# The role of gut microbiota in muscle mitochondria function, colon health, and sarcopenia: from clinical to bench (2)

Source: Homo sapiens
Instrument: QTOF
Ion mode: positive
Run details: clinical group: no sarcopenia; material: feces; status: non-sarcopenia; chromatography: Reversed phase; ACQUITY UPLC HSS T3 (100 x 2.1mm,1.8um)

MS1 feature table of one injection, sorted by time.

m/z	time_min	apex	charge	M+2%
792.2	11.12	2.8e2	-	-
673.5	11.12	2.6e2	-	-
369.3	11.13	7.5e2	-	-
349.3	11.13	5.9e2	-	-
585.5	11.13	5.3e2	-	-
716.5	11.13	4.3e2	-	-
181.1	11.14	1.0e3	-	-
600.5	11.14	2.8e2	-	-
584.5	11.15	1.5e3	-	-
672.5	11.15	6.8e2	-	-
545.4	11.16	4.5e2	-	-
563.3	11.17	5.5e2	-	-
502.4	11.19	2.7e2	-	-
297.3	11.20	1.1e3	-	-
195.1	11.20	4.5e2	-	-
458.4	11.20	4.1e2	-	-
364.3	11.20	3.9e2	-	-
453.4	11.21	5.1e2	-	-
89.1	11.21	3.3e2	-	-
391.3	11.21	3.1e2	-	-
369.3	11.23	3.5e2	-	-
589.4	11.24	3.7e2	-	-
205.1	11.25	3.1e2	-	-
483.4	11.25	3.1e2	-	-
792.2	11.26	2.6e2	-	-
413.3	11.27	8.5e2	-	-
151.1	11.27	4.0e2	-	-
501.4	11.28	7.6e2	-	-
457.3	11.30	1.3e3	-	-
408.4	11.31	1.4e3	-	-
441.3	11.32	3.1e2	-	-
469.3	11.35	1.4e3	1	-
429.3	11.35	5.7e2	-	-
226.2	11.41	4.1e2	-	-
416.3	11.44	2.7e2	-	-
328.3	11.46	9.0e2	-	-
556.4	11.46	2.7e2	-	-
415.3	11.47	9.3e2	-	-
593.3	11.47	7.5e2	-	-
592.3	11.47	3.5e2	-	-
